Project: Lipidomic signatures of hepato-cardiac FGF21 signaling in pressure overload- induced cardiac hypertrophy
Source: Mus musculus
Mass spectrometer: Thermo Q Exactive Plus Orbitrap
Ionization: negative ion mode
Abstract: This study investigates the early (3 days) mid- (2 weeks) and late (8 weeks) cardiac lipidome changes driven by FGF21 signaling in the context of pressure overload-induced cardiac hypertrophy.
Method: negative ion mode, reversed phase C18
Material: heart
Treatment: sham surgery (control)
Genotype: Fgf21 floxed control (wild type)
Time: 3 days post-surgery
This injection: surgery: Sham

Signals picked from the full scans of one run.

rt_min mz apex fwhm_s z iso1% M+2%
16.64 235.8198 9.9e4 20 - - -
16.65 315.0080 6.4e4 133 - - -
16.65 289.8440 6.3e4 15 - - -
16.66 244.9531 1.3e5 35 - - -
16.69 215.8454 1.6e5 55 - - -
16.69 1004.8663 9.3e4 3 1 79 -
16.69 333.0186 7.6e4 39 - - -
16.69 335.0143 6.2e4 38 - - -
16.70 157.8998 1.1e5 41 - - -
16.71 221.8292 1.3e5 76 - - -
16.71 222.8403 1.0e5 26 - - -
16.71 231.8013 7.1e4 18 - - -
16.71 338.9463 6.8e4 9 - - -
16.72 279.8721 8.8e4 76 - - -
16.72 183.9257 6.4e4 14 - - -
16.75 723.4979 7.3e4 36 - - -
16.76 402.8814 6.7e4 19 - - -
16.77 277.8749 2.4e5 88 - - -
16.80 401.8812 1.6e5 20 - - -
16.81 218.9881 1.4e5 53 - - -
16.82 220.8324 1.1e5 74 - - -
16.82 391.0020 7.7e4 109 - - -
16.83 904.8357 1.1e5 3 1 69 -
16.83 355.0205 1.1e5 100 - - -
16.87 341.0045 1.2e5 138 - - -
16.87 246.8949 1.2e5 27 - - -
16.87 341.8849 9.5e4 44 - - -
16.87 433.0120 6.7e4 74 - - -
16.87 930.8513 6.4e4 3 1 67 -
16.89 217.9005 2.1e5 36 - - -
16.89 226.9087 1.6e5 11 - - -
16.89 236.8167 1.4e5 13 - - -
16.89 294.9506 8.5e4 13 - - -
16.89 316.8630 8.0e4 32 - - -
16.89 241.9586 7.0e4 32 - - -
16.89 227.9066 6.8e4 13 - - -
16.89 162.8872 6.4e4 11 - - -
16.90 342.8557 1.6e5 8 - - -
16.90 341.8579 1.3e5 8 - - -
16.90 314.7665 1.3e5 7 - - -
16.90 241.8565 9.6e4 7 - - -
16.90 275.1656 9.2e4 7 - - -
16.90 287.8468 8.9e4 13 - - -
16.90 329.9022 8.1e4 5 - - -
16.90 326.8888 6.8e4 28 - - -
16.91 197.9623 2.4e5 6 - - -
16.91 162.8413 2.4e5 8 - - -
16.91 314.8661 2.0e5 28 - - -
16.91 183.8969 1.7e5 5 - - -
16.91 199.8483 1.5e5 8 - - -
16.91 173.8680 1.4e5 5 - - -
16.91 166.8338 1.0e5 7 - - -
16.91 268.8757 1.0e5 8 - - -
16.91 164.8879 9.8e4 7 - - -
16.91 340.8602 9.7e4 7 - - -
16.91 175.8651 9.7e4 5 - - -
16.91 210.9159 9.2e4 11 - - -
16.91 213.8650 9.0e4 9 - - -
16.91 170.8864 8.8e4 7 - - -
16.91 331.8293 7.7e4 7 - - -
16.91 397.8896 7.5e4 3 - - -
16.91 248.9603 6.9e4 4 - - -
16.91 180.9723 6.8e4 5 - - -
16.91 209.9183 6.6e4 9 - - -
16.91 251.8853 6.3e4 7 - - -
16.91 186.8456 6.3e4 4 - - -
16.92 185.9102 1.6e5 10 - - -
16.92 206.9720 1.2e5 114 - - -
16.92 164.8367 1.0e5 7 - - -
16.92 223.9841 8.1e4 7 - - -
16.92 166.8354 7.4e4 7 - - -
16.94 209.8221 1.3e5 26 - - -
16.94 246.8949 1.2e5 29 - - -
16.94 261.9143 1.2e5 7 - - -
16.95 164.8383 2.4e5 9 - - -
16.95 312.7694 1.3e5 8 - - -
16.95 213.9104 1.1e5 30 - - -
16.95 200.8920 1.1e5 11 - - -
16.95 229.8042 1.1e5 25 - - -
16.95 255.7910 9.9e4 11 - - -
16.95 224.8810 9.1e4 6 - - -
16.95 179.8394 8.9e4 8 - - -
16.95 200.8872 8.6e4 15 - - -
16.95 569.0238 8.1e4 19 - - -
16.95 519.0268 6.8e4 105 - - -
16.95 319.0027 6.8e4 71 - - -
16.95 537.0180 6.4e4 96 - - -
16.95 338.9463 6.4e4 9 - - -
16.96 253.7939 1.5e5 26 - - -
16.96 249.8919 1.0e5 50 - - -
16.96 276.9236 8.3e4 9 - - -
16.96 593.0437 6.8e4 14 - - -
17.09 405.0173 9.0e4 166 - - -
17.17 932.8677 1.1e5 3 1 56 -
17.18 547.0216 6.3e4 47 - - -
17.22 244.9531 1.2e5 7 - - -
17.22 339.7884 7.1e4 10 - - -
17.23 191.8576 2.8e5 8 - - -
17.23 220.8725 2.6e5 6 - - -
17.23 217.9005 2.1e5 6 - - -
17.23 191.8559 2.0e5 6 - - -
17.23 164.8384 1.6e5 6 - - -
17.23 162.8413 1.5e5 6 - - -
17.23 193.8529 1.4e5 6 - - -
17.23 181.8365 8.7e4 5 - - -
17.23 178.8578 8.3e4 6 - - -
17.23 164.8880 7.5e4 7 - - -
17.25 294.8969 9.2e4 9 - - -
17.25 197.9624 8.0e4 6 - - -
17.26 188.9972 7.8e4 85 - - -
17.29 224.9952 6.8e4 18 - - -
17.30 445.8209 6.6e4 66 - - -
17.30 154.9914 6.6e4 88 - - -
17.38 443.8239 9.2e4 56 - - -
17.39 435.0078 6.5e4 24 - - -
17.40 353.0048 8.3e4 109 - - -
17.47 218.9881 1.2e5 25 - - -
17.50 234.9998 6.6e4 37 - - -
17.52 162.8413 1.1e5 8 - - -
17.52 308.9984 9.0e4 171 - - -
17.52 164.8382 7.9e4 4 - - -
17.54 222.8294 7.3e4 42 - - -
17.56 164.8384 7.2e4 4 - - -
17.66 276.9918 7.0e4 141 - - -
17.72 192.9885 8.6e4 163 - - -
17.80 225.7980 7.7e4 76 - - -
17.81 321.8148 2.4e5 72 - - -
17.81 319.8176 2.3e5 80 - - -
17.81 263.7725 1.4e5 85 - - -
17.81 261.7753 1.3e5 93 - - -
17.84 358.9955 7.0e4 41 - - -
17.96 220.8869 2.7e5 3 - - -
17.96 222.8840 2.0e5 4 - - -
17.98 323.8119 8.2e4 68 - - -
18.10 222.8840 2.6e5 4 - - -
18.11 199.8501 6.7e4 4 - - -
18.15 1190.0642 2.7e5 4 1 92 45
18.16 505.3333 8.6e4 83 1 38 -
18.20 222.8839 2.4e5 4 - - -
18.28 164.8383 8.1e4 7 - - -
18.36 164.8382 6.6e4 4 - - -
18.41 201.8013 2.4e5 66 - - -
18.42 155.8645 2.5e5 68 - - -
18.42 193.8148 1.3e5 63 - - -
18.42 162.8413 1.0e5 36 - - -
18.42 181.8366 7.8e4 29 - - -
18.42 160.8409 7.6e4 84 - - -
18.42 162.8380 7.2e4 71 - - -
18.43 581.5275 1.2e5 55 1 36 -
18.43 164.8383 1.1e5 5 - - -
18.44 609.5585 9.3e4 69 1 46 -
18.53 164.8384 6.6e4 5 - - -
18.58 179.8395 6.9e4 36 - - -
18.59 164.8383 9.7e4 4 - - -
18.60 633.5588 6.7e4 54 - - -
18.61 222.8840 2.0e5 8 - - -
18.62 325.1811 7.6e4 63 - - -
18.65 265.1483 8.7e4 59 - - -
18.69 297.1535 2.0e5 93 - - -
18.69 207.1384 1.5e5 121 - - -
18.70 379.2695 8.9e4 70 - - -
18.71 326.1885 1.2e5 59 - - -
18.72 174.8600 6.9e4 42 - - -
18.73 459.3278 8.5e4 74 - - -
18.73 164.8384 8.1e4 6 - - -
18.75 177.8590 7.2e4 39 - - -
18.75 178.8579 6.8e4 27 - - -
18.78 180.8586 1.1e5 52 - - -
18.94 220.8870 2.6e5 2 - - -
18.94 222.8840 2.0e5 3 - - -
18.97 422.3287 1.6e5 7 1 24 -
18.98 450.3599 8.2e4 19 - - -
18.99 197.8514 1.8e5 2 - - -
18.99 187.9410 1.7e5 11 - - -
18.99 195.8544 1.5e5 2 - - -
19.00 206.9721 2.1e5 6 - - -
19.00 221.0243 8.5e4 6 - - -
19.00 349.0138 6.5e4 14 - - -
19.01 294.9507 1.0e5 8 - - -
19.01 273.0171 7.4e4 9 - - -
19.02 226.9945 1.2e5 10 - - -
19.02 241.0104 1.1e5 8 - - -
19.02 152.9959 9.1e4 6 - - -
19.02 194.9880 8.6e4 10 - - -
19.02 337.0300 8.1e4 7 - - -
19.02 351.0092 7.0e4 9 - - -
19.02 415.0218 6.7e4 9 - - -
19.03 316.9485 2.6e5 4 - - -
19.03 384.9363 1.8e5 4 - - -
19.03 520.9109 1.6e5 4 - - -
19.03 180.9722 1.6e5 5 - - -
19.03 588.8987 1.5e5 5 - - -
19.03 259.0012 1.1e5 9 - - -
19.03 209.0037 1.0e5 7 - - -
19.03 291.0076 9.6e4 7 - - -
19.03 333.0189 7.3e4 6 - - -
19.03 365.0249 7.1e4 6 - - -
19.03 383.0157 6.9e4 9 - - -
19.03 368.9998 6.5e4 7 - - -
19.04 452.9238 1.7e5 4 - - -
